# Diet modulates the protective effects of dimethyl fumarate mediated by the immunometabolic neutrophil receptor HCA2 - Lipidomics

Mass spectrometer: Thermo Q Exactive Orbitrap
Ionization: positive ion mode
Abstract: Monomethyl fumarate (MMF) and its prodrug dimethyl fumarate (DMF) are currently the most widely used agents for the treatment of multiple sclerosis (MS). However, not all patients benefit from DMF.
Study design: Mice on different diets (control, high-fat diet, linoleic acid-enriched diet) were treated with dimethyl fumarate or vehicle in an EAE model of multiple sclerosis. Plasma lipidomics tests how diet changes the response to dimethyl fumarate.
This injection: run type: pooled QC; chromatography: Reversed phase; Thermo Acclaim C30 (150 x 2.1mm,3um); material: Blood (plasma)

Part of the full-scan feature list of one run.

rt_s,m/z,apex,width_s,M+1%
715,919.576,1.4e6,26,47
715,892.557,1.2e6,21,69
715,1637.227,1.1e6,28,-
715,1604.197,9.4e5,15,82
715,1038.561,8.8e5,20,74
715,1207.398,8.0e5,14,113
715,764.618,7.1e5,12,-
715,1262.392,6.8e5,12,-
715,1195.394,6.7e5,14,-
715,900.572,5.3e5,26,-
718,1580.198,2.8e6,14,84
718,1558.214,2.1e6,18,92
718,872.654,1.2e6,17,66
718,746.677,7.8e5,19,51
718,1246.908,5.2e5,15,-
718,754.616,4.2e5,22,-
721,771.639,1.3e6,14,-
721,1468.891,9.7e5,11,80
721,828.631,5.6e5,14,-
721,793.621,3.9e5,20,-
721,1214.393,3.8e5,11,-
721,1247.411,3.7e5,11,-
721,887.630,3.5e5,11,-
721,1593.197,3.5e5,19,-
721,1371.873,3.3e5,14,-
721,1568.189,3.0e5,11,-
721,1052.575,2.1e5,16,-
724,846.598,1.1e7,16,47
724,914.586,2.3e6,19,50
724,754.575,1.1e6,11,53
724,971.578,9.0e5,20,-
724,824.553,5.7e5,22,-
724,1490.873,5.2e5,11,-
724,1106.551,5.1e5,22,71
724,1375.075,5.0e5,14,87
724,982.575,3.6e5,11,-
724,944.558,3.6e5,26,-
724,862.578,3.2e5,16,-
724,802.098,3.1e5,14,-
724,1309.066,2.9e5,11,-
724,1012.547,2.7e5,17,-
724,972.546,2.6e5,14,-
724,1174.537,2.5e5,14,-
724,961.551,2.3e5,11,-
726,861.685,6.7e5,17,44
726,732.554,3.7e5,42,-
726,827.665,3.7e5,20,58
726,904.558,3.4e5,10,80
726,805.557,2.8e5,33,-
726,830.569,2.8e5,20,-
726,853.569,2.1e5,10,-
726,866.539,2.1e5,14,-
730,794.571,4.2e6,14,53
730,563.465,1.3e6,17,40
730,653.551,1.0e6,14,58
730,634.541,7.8e5,17,-
730,816.551,6.2e5,10,-
730,1401.092,4.9e5,25,72
730,781.557,4.9e5,48,-
730,883.668,2.9e5,14,-
732,589.481,6.1e6,14,37
732,639.497,3.0e6,17,44
732,631.567,3.0e6,14,43
732,770.570,2.2e6,14,56
732,691.529,2.1e6,11,51
732,702.545,1.9e6,17,41
732,908.624,1.1e6,14,56
732,629.551,9.7e5,17,42
732,913.578,8.5e5,11,-
732,686.573,7.5e5,11,47
732,935.563,5.1e5,11,-
732,792.553,4.6e5,11,-
732,724.527,4.0e5,11,57
732,804.592,3.3e5,14,-
732,746.515,2.8e5,17,-
732,1335.082,2.8e5,11,-
732,847.638,2.6e5,10,-
732,599.504,2.5e5,11,-
732,1425.093,2.3e5,11,83
734,958.691,3.4e6,14,60
734,637.556,3.2e6,14,47
734,800.560,2.7e6,18,50
734,822.539,1.6e6,11,-
734,549.488,1.3e6,14,30
734,681.486,1.0e6,11,-
734,584.526,5.6e5,14,-
734,1451.108,5.2e5,14,100
734,804.552,4.8e5,48,-
734,1386.100,2.3e5,11,-
738,822.637,8.7e6,22,54
738,660.557,4.1e6,14,45
738,844.619,2.3e6,18,51
738,643.530,1.9e6,14,52
738,625.520,1.3e6,14,43
738,886.591,8.7e5,23,-
738,589.556,7.8e5,14,44
738,958.573,6.2e5,22,-
738,1411.112,5.4e5,14,94
738,907.574,4.3e5,26,-
738,828.553,2.2e5,17,-
